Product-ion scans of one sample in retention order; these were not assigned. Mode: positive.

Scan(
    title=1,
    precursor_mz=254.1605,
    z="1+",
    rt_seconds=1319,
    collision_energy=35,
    peaks=[(194.0933, 66), (195.0665, 100), (212.1638, 4), (220.2110, 5), (237.1074, 52)]
)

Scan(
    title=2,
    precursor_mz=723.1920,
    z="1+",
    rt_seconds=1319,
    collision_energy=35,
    peaks=[(275.2055, 100)]
)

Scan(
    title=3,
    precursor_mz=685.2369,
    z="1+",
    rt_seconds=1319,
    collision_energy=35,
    peaks=[(641.6368, 100), (644.4762, 80), (654.8648, 32)]
)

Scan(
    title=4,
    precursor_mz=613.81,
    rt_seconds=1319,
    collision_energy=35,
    peaks=[(515.1516, 100)]
)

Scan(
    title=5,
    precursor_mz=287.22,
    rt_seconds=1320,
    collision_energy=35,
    peaks=[(110.8972, 16), (130.8384, 5), (145.0790, 10), (174.8798, 6), (177.1273, 15), (185.1701, 18), (189.0290, 14), (191.0710, 19), (198.0259, 26), (220.9462, 11), (224.0883, 5), (224.9254, 31), (231.1285, 24), (241.0972, 41), (242.0078, 25), (245.8712, 36), (256.0370, 18), (260.0995, 5), (264.1827, 30), (269.0108, 88), (274.9425, 23), (278.1124, 100)]
)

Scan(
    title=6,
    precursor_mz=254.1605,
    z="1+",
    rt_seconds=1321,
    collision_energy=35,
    peaks=[(194.0708, 65), (195.1078, 100), (212.2368, 4), (220.1331, 5), (237.1098, 53)]
)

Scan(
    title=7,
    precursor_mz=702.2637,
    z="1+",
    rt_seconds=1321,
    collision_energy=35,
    peaks=[(306.3120, 100)]
)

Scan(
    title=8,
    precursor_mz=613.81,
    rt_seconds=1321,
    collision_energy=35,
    peaks=[(358.0342, 30), (420.4340, 52), (499.9006, 100), (594.9953, 34)]
)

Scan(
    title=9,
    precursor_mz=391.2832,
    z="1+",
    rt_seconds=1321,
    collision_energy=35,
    peaks=[(148.9249, 100), (149.8763, 81), (167.1476, 34), (216.7740, 7), (230.1238, 7), (257.9179, 14), (261.8745, 5), (278.9585, 38), (280.1071, 33), (316.0211, 22), (345.8393, 13), (348.1562, 22), (374.1498, 14), (374.9294, 21)]
)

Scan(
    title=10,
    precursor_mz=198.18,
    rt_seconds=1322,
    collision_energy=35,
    peaks=[(68.9081, 5), (80.9248, 10), (82.9452, 52), (85.9874, 21), (96.9240, 17), (100.0215, 46), (107.1122, 23), (108.8823, 11), (111.1293, 5), (113.8996, 6), (120.1080, 13), (121.0932, 47), (128.1331, 43), (135.0174, 10), (136.1745, 7), (141.0808, 4), (156.8778, 100), (162.9001, 45), (170.0971, 16), (180.0852, 72)]
)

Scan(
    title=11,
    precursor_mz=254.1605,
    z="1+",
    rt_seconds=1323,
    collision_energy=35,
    peaks=[(194.1019, 35), (195.0735, 100), (196.0571, 73), (212.2022, 4), (213.1947, 4), (237.1290, 22), (238.2114, 39)]
)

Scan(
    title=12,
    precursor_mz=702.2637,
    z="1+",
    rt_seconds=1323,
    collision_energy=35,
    peaks=[(528.4608, 58), (595.7565, 74), (624.3803, 90), (686.0704, 100)]
)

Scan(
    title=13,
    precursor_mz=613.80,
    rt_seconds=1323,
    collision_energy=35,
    peaks=[(575.3637, 100)]
)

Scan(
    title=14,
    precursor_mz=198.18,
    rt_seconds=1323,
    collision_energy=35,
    peaks=[(67.0901, 5), (69.0521, 32), (72.0399, 5), (81.0036, 18), (82.9654, 56), (92.9686, 22), (94.9679, 35), (97.0252, 100), (99.9241, 26), (106.9649, 43), (109.0752, 9), (120.9221, 39), (123.0786, 15), (152.0704, 6), (155.9370, 14), (156.8786, 74), (160.9956, 5), (162.8157, 83), (179.9489, 61)]
)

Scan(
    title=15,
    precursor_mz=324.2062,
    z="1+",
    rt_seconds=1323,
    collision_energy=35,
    peaks=[(258.9825, 3), (268.1851, 18), (269.1593, 100), (288.9125, 22)]
)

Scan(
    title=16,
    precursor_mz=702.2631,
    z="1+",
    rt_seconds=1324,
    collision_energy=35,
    peaks=[(480.0690, 38), (522.2902, 100), (684.4637, 83)]
)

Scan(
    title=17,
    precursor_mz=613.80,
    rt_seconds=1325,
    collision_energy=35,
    peaks=[(456.9202, 71), (576.6370, 100)]
)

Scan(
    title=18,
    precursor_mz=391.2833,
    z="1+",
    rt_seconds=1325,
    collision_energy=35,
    peaks=[(149.9937, 54), (167.0240, 62), (167.8220, 9), (278.7525, 100), (279.8835, 20), (382.0895, 40), (385.9079, 34)]
)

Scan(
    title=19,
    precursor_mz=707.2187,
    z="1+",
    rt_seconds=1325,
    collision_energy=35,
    peaks=[(365.1982, 85), (365.9190, 100), (495.0021, 24), (593.5029, 14)]
)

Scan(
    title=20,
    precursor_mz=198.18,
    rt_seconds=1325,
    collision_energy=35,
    peaks=[(67.0288, 11), (68.8797, 19), (79.0806, 7), (81.0578, 18), (83.0286, 100), (90.9993, 13), (92.9794, 52), (97.0098, 39), (107.0508, 60), (110.9508, 36), (112.9578, 7), (113.9144, 17), (121.0615, 88), (125.0196, 22), (127.8778, 17), (142.0983, 12), (156.9450, 32), (180.0870, 99), (180.8526, 8)]
)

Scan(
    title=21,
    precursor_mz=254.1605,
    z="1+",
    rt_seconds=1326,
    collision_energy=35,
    peaks=[(194.1093, 42), (195.1075, 100), (196.1121, 57), (212.1932, 3), (213.2460, 3), (237.1307, 28), (238.2118, 32)]
)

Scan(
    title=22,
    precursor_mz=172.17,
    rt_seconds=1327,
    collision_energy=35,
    peaks=[(87.8871, 7), (130.8592, 100), (153.9912, 21), (155.2987, 8)]
)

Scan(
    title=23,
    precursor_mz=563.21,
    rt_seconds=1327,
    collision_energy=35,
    peaks=[(157.0424, 64), (220.9543, 79), (333.3453, 30), (407.3444, 17), (465.0100, 49), (530.9506, 30), (553.7186, 100)]
)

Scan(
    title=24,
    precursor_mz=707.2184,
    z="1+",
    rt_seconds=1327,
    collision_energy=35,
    peaks=[(341.5390, 16), (365.4508, 100), (366.3582, 34)]
)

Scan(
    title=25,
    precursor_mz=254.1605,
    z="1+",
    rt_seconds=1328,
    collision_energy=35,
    peaks=[(194.0934, 25), (195.0982, 100), (196.0971, 92), (213.2425, 5), (221.2784, 5), (237.1185, 16), (238.1027, 49)]
)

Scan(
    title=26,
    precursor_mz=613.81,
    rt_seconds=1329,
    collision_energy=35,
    peaks=[(357.3155, 100)]
)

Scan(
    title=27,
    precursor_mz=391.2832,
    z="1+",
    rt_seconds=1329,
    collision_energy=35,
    peaks=[(148.9885, 51), (149.8675, 100), (167.8863, 58), (280.1275, 72)]
)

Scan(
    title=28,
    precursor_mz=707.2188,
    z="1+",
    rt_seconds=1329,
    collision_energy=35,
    peaks=[(348.5234, 29), (365.6476, 83), (366.2758, 100), (678.6797, 35)]
)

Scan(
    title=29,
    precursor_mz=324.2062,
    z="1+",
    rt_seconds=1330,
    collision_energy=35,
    peaks=[(268.1494, 100)]
)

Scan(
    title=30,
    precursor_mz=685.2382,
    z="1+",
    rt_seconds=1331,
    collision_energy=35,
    peaks=[(265.1841, 39), (324.9885, 22), (429.9799, 21), (444.9838, 36), (497.4227, 51), (657.7723, 19), (666.6735, 30), (672.7748, 100)]
)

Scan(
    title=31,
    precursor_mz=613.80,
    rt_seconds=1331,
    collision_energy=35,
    peaks=[(315.1069, 100), (484.2678, 65), (595.1517, 15), (604.9518, 25)]
)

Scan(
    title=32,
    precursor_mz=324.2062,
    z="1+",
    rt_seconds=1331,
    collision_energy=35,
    peaks=[(162.8576, 5), (258.9884, 4), (268.1887, 24), (269.1560, 100), (271.0521, 3), (288.9081, 19)]
)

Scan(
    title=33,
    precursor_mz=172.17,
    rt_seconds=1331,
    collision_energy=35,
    peaks=[(88.0397, 24), (90.0802, 8), (130.9821, 100), (154.0010, 39)]
)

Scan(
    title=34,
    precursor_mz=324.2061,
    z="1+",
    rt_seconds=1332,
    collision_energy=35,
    peaks=[(268.1368, 100)]
)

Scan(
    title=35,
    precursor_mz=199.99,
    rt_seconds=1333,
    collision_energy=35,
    peaks=[(158.9433, 100), (182.0743, 3)]
)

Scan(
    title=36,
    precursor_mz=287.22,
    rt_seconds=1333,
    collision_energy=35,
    peaks=[(125.1018, 16), (153.9284, 5), (188.9117, 6), (209.0036, 11), (211.0712, 16), (220.2635, 20), (223.1393, 26), (224.7855, 19), (241.2707, 12), (244.2406, 17), (245.0679, 18), (246.0189, 100), (250.8785, 18), (257.2394, 17), (260.2147, 21), (263.2883, 7), (267.3373, 17), (268.8905, 21), (269.8598, 49), (278.1152, 25)]
)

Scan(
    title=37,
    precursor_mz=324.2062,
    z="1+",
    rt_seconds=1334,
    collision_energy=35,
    peaks=[(212.2230, 4), (268.2380, 100)]
)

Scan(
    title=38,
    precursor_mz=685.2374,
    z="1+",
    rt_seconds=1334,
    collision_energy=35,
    peaks=[(429.0100, 22), (607.7545, 18), (639.7584, 61), (641.3492, 100)]
)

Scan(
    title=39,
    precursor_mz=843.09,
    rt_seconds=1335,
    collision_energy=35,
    peaks=[(252.8782, 41), (753.0230, 100)]
)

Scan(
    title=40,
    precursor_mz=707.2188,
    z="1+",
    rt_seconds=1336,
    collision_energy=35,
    peaks=[(365.2947, 100)]
)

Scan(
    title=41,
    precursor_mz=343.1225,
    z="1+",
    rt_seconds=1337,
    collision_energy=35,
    peaks=[(101.0367, 7), (237.0130, 9), (246.7926, 4), (268.9938, 6), (289.9608, 4), (296.8351, 5), (306.8593, 11), (324.9076, 100), (326.1565, 8)]
)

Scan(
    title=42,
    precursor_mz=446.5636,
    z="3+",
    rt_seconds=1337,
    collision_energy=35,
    peaks=[(244.7921, 26), (310.0432, 11), (361.3055, 14), (367.5557, 7), (376.3859, 43), (391.4472, 6), (411.9512, 33), (412.6109, 6), (417.0941, 10), (425.8853, 40), (426.5527, 15), (488.4280, 100), (489.4877, 22), (535.7935, 24), (536.4411, 6), (544.7509, 14), (582.6923, 6), (587.4161, 26), (601.3282, 23), (702.5298, 11), (733.5400, 7), (851.6349, 8)]
)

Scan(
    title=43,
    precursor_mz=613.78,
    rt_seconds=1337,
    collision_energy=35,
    peaks=[(583.4158, 100)]
)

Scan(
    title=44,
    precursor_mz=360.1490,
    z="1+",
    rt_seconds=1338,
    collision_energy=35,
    peaks=[(162.9205, 3), (180.7842, 7), (192.9788, 4), (325.2942, 27), (342.2285, 11), (342.9871, 100)]
)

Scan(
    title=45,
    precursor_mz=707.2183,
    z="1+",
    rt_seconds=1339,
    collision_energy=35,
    peaks=[(365.1069, 100), (600.4446, 4)]
)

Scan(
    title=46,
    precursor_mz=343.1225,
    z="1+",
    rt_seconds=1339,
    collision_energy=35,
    peaks=[(145.1516, 3), (162.9785, 11), (259.7116, 7), (298.1811, 7), (299.1131, 3), (313.1193, 3), (324.8305, 100), (334.8905, 19)]
)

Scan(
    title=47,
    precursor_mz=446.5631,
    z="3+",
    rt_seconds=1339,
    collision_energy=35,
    peaks=[(244.6189, 10), (310.0329, 10), (361.2535, 7), (376.4099, 32), (411.9683, 26), (417.0199, 5), (425.7796, 26), (426.4129, 18), (472.5477, 5), (488.4555, 100), (489.5350, 9), (490.4456, 5), (507.5953, 5), (535.5880, 18), (544.5185, 5), (582.6390, 7), (587.4274, 9), (600.7637, 5), (601.4654, 6), (702.5554, 6), (751.6053, 6), (850.6992, 8)]
)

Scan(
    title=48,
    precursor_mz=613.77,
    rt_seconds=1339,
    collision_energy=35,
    peaks=[(331.9803, 100), (562.1699, 81), (565.1896, 81)]
)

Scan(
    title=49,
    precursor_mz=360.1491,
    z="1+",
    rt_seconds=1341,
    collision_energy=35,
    peaks=[(273.8580, 7), (324.8865, 17), (326.9025, 4), (329.1172, 7), (343.0559, 100)]
)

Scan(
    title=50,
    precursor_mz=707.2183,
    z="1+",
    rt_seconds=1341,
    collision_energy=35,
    peaks=[(365.2232, 100), (609.1153, 7), (690.2370, 4)]
)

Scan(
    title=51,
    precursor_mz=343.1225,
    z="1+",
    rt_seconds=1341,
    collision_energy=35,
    peaks=[(181.1695, 3), (271.1662, 5), (289.2106, 3), (306.6950, 12), (321.3308, 7), (325.0988, 100), (334.7377, 12)]
)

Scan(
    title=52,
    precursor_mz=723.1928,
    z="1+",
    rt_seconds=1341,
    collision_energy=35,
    peaks=[(560.9250, 100)]
)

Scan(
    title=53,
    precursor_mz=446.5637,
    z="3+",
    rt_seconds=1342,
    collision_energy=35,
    peaks=[(251.2962, 8), (309.7429, 8), (354.1075, 7), (367.4809, 12), (376.4673, 40), (391.4051, 10), (408.2975, 10), (412.0293, 37), (417.3136, 7), (425.8055, 21), (440.6264, 9), (472.4089, 9), (480.9225, 20), (488.3421, 100), (489.2553, 13), (535.8657, 13), (536.6785, 6), (544.4836, 9), (582.3249, 9), (587.5636, 21), (702.8917, 11), (733.2166, 7)]
)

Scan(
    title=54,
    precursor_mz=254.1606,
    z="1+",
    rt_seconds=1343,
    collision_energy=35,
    peaks=[(194.0573, 61), (195.0531, 100), (212.0805, 3), (220.0977, 3), (237.1208, 59)]
)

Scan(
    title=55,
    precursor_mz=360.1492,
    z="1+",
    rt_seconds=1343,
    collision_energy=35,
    peaks=[(215.1389, 4), (254.1158, 3), (284.1205, 7), (325.0250, 37), (328.8459, 11), (342.9367, 100)]
)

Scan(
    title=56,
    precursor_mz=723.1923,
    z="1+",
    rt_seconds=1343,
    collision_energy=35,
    peaks=[(288.1369, 28), (381.1776, 100), (547.5914, 51), (634.7285, 18)]
)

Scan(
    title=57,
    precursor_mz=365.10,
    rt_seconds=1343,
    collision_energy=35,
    peaks=[(142.9683, 4), (203.1135, 26), (287.0753, 6), (305.1994, 83), (306.2040, 15), (347.1230, 100)]
)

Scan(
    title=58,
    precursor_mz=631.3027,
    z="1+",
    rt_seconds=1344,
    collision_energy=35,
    peaks=[(186.9229, 21), (225.9193, 16), (241.9189, 39), (244.1126, 63), (258.0772, 6), (261.1375, 61), (343.3251, 15), (371.0651, 62), (371.6718, 14), (374.1440, 13), (386.3533, 10), (415.3393, 8), (481.1818, 23), (482.2828, 29), (486.2039, 14), (499.4423, 100), (533.1849, 46), (582.7210, 21), (613.5831, 42)]
)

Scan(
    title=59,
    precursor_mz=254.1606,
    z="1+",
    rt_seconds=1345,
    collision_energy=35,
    peaks=[(194.0821, 70), (195.1689, 100), (212.1569, 4), (220.1853, 4), (237.1668, 52)]
)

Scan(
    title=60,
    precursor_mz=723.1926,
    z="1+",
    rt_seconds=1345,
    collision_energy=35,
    peaks=[(381.1887, 89), (625.1620, 42), (686.8792, 30), (705.0659, 100)]
)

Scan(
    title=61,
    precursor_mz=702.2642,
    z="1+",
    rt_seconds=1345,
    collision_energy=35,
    peaks=[(466.5321, 100)]
)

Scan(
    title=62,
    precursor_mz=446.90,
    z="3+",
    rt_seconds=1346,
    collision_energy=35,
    peaks=[(244.8970, 16), (251.1703, 11), (361.3536, 5), (367.5055, 5), (376.2875, 31), (376.9505, 9), (396.3764, 5), (412.1900, 15), (416.9253, 11), (425.9651, 62), (440.6724, 7), (488.3617, 100), (489.3968, 22), (490.4436, 6), (507.6241, 5), (535.7837, 20), (544.6259, 7), (587.4243, 12), (600.8824, 10), (601.7938, 8), (702.6271, 8), (850.4763, 7)]
)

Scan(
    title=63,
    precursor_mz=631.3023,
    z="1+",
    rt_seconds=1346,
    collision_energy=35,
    peaks=[(196.9966, 4), (226.9763, 10), (243.2410, 18), (244.0193, 9), (261.1599, 25), (353.3640, 4), (357.4025, 4), (367.8810, 3), (371.0965, 20), (454.1407, 11), (481.6716, 25), (482.4990, 13), (493.2080, 6), (499.2739, 100), (533.1174, 13), (596.4117, 5), (613.2668, 6), (614.3638, 16)]
)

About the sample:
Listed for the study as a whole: food metagenome, blank sample
Mass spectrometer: LTQ-FT (Thermo Fisher Scientific)
Run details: organism: food metagenome; food: Liquid milk
Study: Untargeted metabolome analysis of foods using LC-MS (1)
